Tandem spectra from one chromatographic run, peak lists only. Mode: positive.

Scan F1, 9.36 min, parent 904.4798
Ion m/z|RelativeIntensity
184.073|55
268.010|40
305.982|999
306.978|241
745.475|51
746.487|39
804.541|45
904.476|556

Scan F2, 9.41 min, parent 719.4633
Ion m/z|RelativeIntensity
79.056|46
81.069|36
93.071|33
95.084|77
107.086|39
109.102|28
120.965|167
123.116|30
133.101|43
147.120|27
149.132|30
161.135|38
175.147|26
184.074|881
221.224|60
237.226|30
239.238|69
263.237|67
306.279|114
307.283|33
313.274|37
339.143|29
339.291|37
439.224|43
575.384|28
575.501|999
576.505|502
577.513|111
597.495|29
599.506|292
600.508|181
619.461|40
621.485|639
622.489|323
623.492|106
719.466|266

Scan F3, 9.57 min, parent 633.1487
Ion m/z|RelativeIntensity
151.041|12
184.072|15
193.088|24
207.031|16
223.064|55
224.068|46
225.060|58
226.042|14
227.038|20
267.000|13
281.049|15
283.042|15
285.011|26
286.005|27
287.007|34
288.013|13
299.065|42
300.059|31
301.059|18
302.060|17
329.152|25
355.069|52
356.070|25
357.067|91
359.066|12
361.030|30
373.099|30
374.088|12
429.101|15
431.092|18
631.457|12
633.150|999

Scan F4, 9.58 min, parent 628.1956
Ion m/z|RelativeIntensity
73.047|111
121.014|48
123.040|47
150.044|71
207.032|57
223.062|612
224.062|124
225.045|291
227.020|55
266.998|198
281.051|272
282.055|66
283.046|47
285.010|432
286.010|152
297.081|50
299.061|539
300.062|93
301.060|84
303.025|55
323.148|56
341.022|111
355.069|999
356.071|335
357.068|185
359.023|107
360.033|74
361.021|72
371.100|195
372.102|65
373.101|107
429.087|98
431.089|58
542.015|59
625.035|193
626.302|48

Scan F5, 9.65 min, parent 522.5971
Ion m/z|RelativeIntensity
123.043|39
184.071|35
298.346|23
349.200|19
519.259|22
519.291|21
522.598|999

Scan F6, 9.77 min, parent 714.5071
Ion m/z|RelativeIntensity
95.085|46
109.100|76
120.964|71
121.102|34
123.041|41
137.132|39
147.120|48
175.147|37
184.071|134
263.236|45
280.264|659
281.264|93
282.279|49
304.263|999
305.264|207
306.278|437
307.278|109
313.271|92
337.273|68
341.160|34
439.224|33
575.500|413
576.501|170
577.507|71
599.504|388
600.513|139
619.459|59
621.486|433
622.486|46

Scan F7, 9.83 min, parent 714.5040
Ion m/z|RelativeIntensity
81.069|30
95.087|43
120.966|57
184.072|64
239.237|36
263.240|72
280.264|438
281.267|43
282.280|43
284.810|30
304.265|999
305.265|242
306.279|278
307.283|73
311.156|28
313.276|201
337.270|64
439.230|35
575.504|319
576.507|47
577.518|33
597.486|43
599.504|225
600.514|74
621.484|451
622.496|40
712.503|30

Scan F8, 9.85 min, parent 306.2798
Ion m/z|RelativeIntensity
91.053|92
98.059|94
135.113|45
306.278|999

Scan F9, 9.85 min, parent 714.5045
Ion m/z|RelativeIntensity
120.966|93
169.085|34
184.072|115
193.156|32
263.236|54
280.264|424
281.267|110
282.281|32
283.288|38
304.264|999
305.267|308
306.278|374
307.287|55
313.273|223
314.281|34
337.270|58
339.292|34
367.170|34
439.223|59
575.504|274
576.503|84
577.508|37
599.504|466
600.502|65
619.473|45
621.488|342
711.353|33

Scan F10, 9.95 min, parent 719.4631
Ion m/z|RelativeIntensity
81.070|38
95.085|23
99.080|27
120.967|190
121.102|48
123.040|25
135.114|31
137.132|26
149.134|40
184.074|418
185.076|31
193.161|26
245.223|25
263.237|80
264.240|23
304.262|62
305.265|122
306.234|23
306.280|999
307.284|158
308.289|23
319.266|26
337.272|27
339.285|23
439.219|55
457.226|38
575.502|117
576.512|66
599.502|515
600.507|278
601.517|48
621.484|799
622.489|340
623.490|79
717.411|25
719.460|376

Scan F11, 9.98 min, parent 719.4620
Ion m/z|RelativeIntensity
93.069|31
95.086|34
109.100|37
120.966|180
121.100|32
133.101|34
149.131|32
161.134|25
175.146|22
176.992|29
184.073|378
221.117|27
263.238|65
264.241|22
304.262|47
305.268|57
306.281|999
307.282|201
308.291|24
337.273|28
439.230|33
440.214|29
457.236|30
533.377|28
575.510|67
576.506|57
577.514|43
599.503|478
600.508|195
601.507|47
619.461|45
621.484|755
622.491|298
623.490|90
717.527|24
719.456|358

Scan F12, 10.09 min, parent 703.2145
Ion m/z|RelativeIntensity
149.045|138
184.075|252
208.036|86
223.064|556
224.064|100
225.050|81
267.000|79
268.003|74
281.050|192
282.051|100
285.010|175
286.012|146
287.004|78
293.174|78
297.080|92
299.063|346
300.068|95
301.055|114
302.059|67
306.280|123
337.281|80
341.021|119
355.071|999
356.069|170
357.072|137
359.028|581
360.029|75
361.024|109
371.102|309
373.081|109
429.087|315
430.086|127
431.093|71
446.121|90
601.522|103
603.539|71

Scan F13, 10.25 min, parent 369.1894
Ion m/z|RelativeIntensity
123.042|674
223.094|453
237.111|999
295.155|358
324.326|462

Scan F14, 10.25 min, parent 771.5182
Ion m/z|RelativeIntensity
97.103|25
121.099|28
123.042|31
123.119|21
125.001|27
181.081|28
184.074|999
185.078|71
306.278|96
337.274|703
338.276|179
341.304|21
597.478|20
599.512|21
600.516|24
601.516|26
603.530|21
604.544|21
627.529|33
628.545|37
633.573|21
709.515|23
735.493|31
768.592|25
769.610|26

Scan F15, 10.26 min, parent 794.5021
Ion m/z|RelativeIntensity
95.087|30
184.073|718
185.074|165
186.076|59
195.001|77
209.082|24
251.089|23
337.273|114
338.281|48
377.266|23
439.223|65
440.225|21
457.232|999
458.238|157
459.235|38
473.160|113
475.158|43
605.552|42
606.554|59
607.548|25
608.565|22
790.625|21
791.642|28
792.548|24
794.498|131

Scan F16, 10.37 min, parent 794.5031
Ion m/z|RelativeIntensity
80.948|23
120.965|28
176.992|28
184.073|590
185.077|100
186.078|84
190.902|51
195.003|89
263.238|27
337.273|198
338.280|50
339.278|31
363.047|25
363.178|25
377.273|34
380.209|45
439.222|156
440.220|58
457.233|999
458.237|242
459.236|78
473.160|80
531.276|40
603.535|25
605.545|55
606.550|65
775.488|37
790.620|36
791.619|23
792.542|44
792.591|22
794.497|268

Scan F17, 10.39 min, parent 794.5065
Ion m/z|RelativeIntensity
95.087|29
97.102|20
120.968|46
146.979|25
176.993|23
184.074|503
185.077|73
186.079|40
195.004|75
285.811|20
306.292|20
337.274|250
338.281|52
377.269|22
439.218|122
440.227|32
457.232|999
458.235|208
459.249|20
473.155|80
474.163|36
475.155|40
531.281|42
605.549|39
606.556|46
607.557|41
775.496|35
776.490|22
794.498|245

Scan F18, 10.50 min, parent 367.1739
Ion m/z|RelativeIntensity
123.040|500
179.066|519
184.887|380
237.111|999
307.155|709
367.170|371

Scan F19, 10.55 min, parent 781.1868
Ion m/z|RelativeIntensity
86.096|19
125.000|23
149.044|25
184.073|805
185.075|49
223.062|50
224.062|22
225.060|21
281.049|31
282.055|26
283.047|25
285.010|52
286.008|26
287.009|37
299.066|32
300.063|44
301.059|40
341.024|20
343.015|32
355.070|134
356.071|76
357.071|152
358.069|48
359.032|53
360.028|38
361.032|42
371.099|47
372.102|44
373.100|42
374.097|23
429.092|32
431.087|19
432.089|20
461.201|81
479.215|20
781.188|999

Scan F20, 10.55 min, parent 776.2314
Ion m/z|RelativeIntensity
73.047|46
147.067|43
149.044|81
167.055|59
184.073|293
223.065|354
224.065|58
225.042|93
267.000|97
281.053|245
282.051|62
285.010|216
286.009|57
297.080|103
299.062|405
300.063|81
301.056|84
337.272|143
338.279|82
341.019|195
342.020|56
355.071|999
356.069|372
357.069|234
359.030|358
360.027|111
361.025|76
371.101|357
372.101|100
373.094|74
415.038|92
429.088|241
430.090|122
431.087|65
445.120|83
503.106|53

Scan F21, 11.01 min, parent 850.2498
Ion m/z|RelativeIntensity
73.047|37
147.067|36
149.044|52
167.054|55
221.083|46
223.064|148
224.063|46
225.043|65
239.097|42
266.997|36
281.052|154
285.010|157
286.013|58
287.006|45
297.081|87
299.062|324
300.064|65
341.017|167
342.017|46
343.011|29
355.070|999
356.072|359
357.071|203
358.064|52
359.028|249
360.033|98
361.029|46
371.103|375
372.104|112
373.093|66
415.031|38
429.090|239
430.090|108
431.096|32
445.121|78
446.122|49

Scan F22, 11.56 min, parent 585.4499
Ion m/z|RelativeIntensity
137.061|41
181.083|99
193.085|37
222.127|29
233.120|33
237.112|43
251.125|73
253.143|30
257.130|30
261.150|31
279.119|30
283.107|30
307.100|30
323.146|33
341.153|45
529.392|92
530.387|36
582.324|33
582.371|31
583.281|50
583.352|29
585.449|999

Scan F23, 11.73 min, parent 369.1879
Ion m/z|RelativeIntensity
123.043|482
137.053|438
145.015|279
163.072|333
165.053|265
165.088|268
179.067|564
179.106|367
181.089|387
223.093|741
235.092|265
237.109|890
279.153|367
367.130|323
367.174|571
367.210|357
369.187|999

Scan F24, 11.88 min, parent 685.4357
Ion m/z|RelativeIntensity
685.435|999

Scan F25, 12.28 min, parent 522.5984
Ion m/z|RelativeIntensity
123.042|46
179.070|38
181.080|32
193.079|25
195.061|26
209.080|30
221.117|23
237.110|56
251.124|28
267.122|32
281.134|24
293.145|29
295.110|28
295.152|46
298.349|39
307.157|28
317.203|24
325.158|25
335.150|27
349.161|22
351.175|32
353.192|23
519.278|23
519.337|37
519.372|35
520.368|28
522.597|999

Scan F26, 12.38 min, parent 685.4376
Ion m/z|RelativeIntensity
137.057|62
181.085|74
193.082|29
195.096|30
209.080|33
221.119|34
223.059|29
223.093|33
235.135|32
265.109|41
281.134|29
323.146|36
325.165|49
383.203|31
683.330|41
683.438|78
683.510|28
683.596|44
685.435|999

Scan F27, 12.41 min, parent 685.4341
Ion m/z|RelativeIntensity
123.041|77
177.088|37
181.084|49
197.080|32
209.079|43
237.109|54
239.122|32
267.121|39
295.152|34
329.156|49
683.351|33
683.436|89
683.621|60
685.434|999

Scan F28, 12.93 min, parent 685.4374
Ion m/z|RelativeIntensity
123.040|105
181.085|95
183.064|50
193.082|59
209.079|74
221.115|53
237.113|58
253.142|53
267.111|50
277.137|64
311.149|74
311.180|77
467.237|50
683.345|67
683.419|118
683.541|55
685.438|999

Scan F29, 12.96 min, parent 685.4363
Ion m/z|RelativeIntensity
123.044|84
164.079|59
179.065|50
179.103|45
181.083|75
193.081|45
197.084|52
207.099|55
235.128|47
237.108|44
255.122|55
279.122|45
294.171|43
295.152|48
319.114|51
325.122|40
683.347|47
683.432|197
685.436|999

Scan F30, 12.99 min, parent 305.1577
Ion m/z|RelativeIntensity
167.991|43
212.235|44
249.110|50
303.141|206
305.156|999

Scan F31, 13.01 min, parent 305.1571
Ion m/z|RelativeIntensity
167.992|55
251.128|38
303.141|113
303.214|34
305.158|999

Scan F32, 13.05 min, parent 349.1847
Ion m/z|RelativeIntensity
179.067|38
291.158|41
293.137|68
347.171|166
347.223|43
347.259|40
349.184|999

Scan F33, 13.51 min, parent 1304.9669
Ion m/z|RelativeIntensity
622.023|129
683.951|228
685.941|62
701.959|999
702.961|184
703.963|610
704.967|72
711.964|249
713.951|223
1304.977|228

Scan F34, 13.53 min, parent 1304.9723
Ion m/z|RelativeIntensity
622.043|44
683.949|245
684.961|73
685.954|70
701.963|999
702.960|102
703.958|354
704.962|82
711.963|187
713.955|124
1304.959|121

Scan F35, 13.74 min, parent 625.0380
Ion m/z|RelativeIntensity
393.971|24
455.988|20
475.993|25
477.989|44
540.006|120
558.017|40
622.029|999
623.032|176

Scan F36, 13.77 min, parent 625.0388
Ion m/z|RelativeIntensity
393.972|24
455.988|24
475.995|26
477.989|43
540.006|115
558.016|37
622.029|999
623.032|176

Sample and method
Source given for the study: food metagenome
MS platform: maXis
Method: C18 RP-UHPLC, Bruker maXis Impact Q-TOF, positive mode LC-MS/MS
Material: food and beverage
Extract: ethanol
Project: Global Foodomics dataset 3500
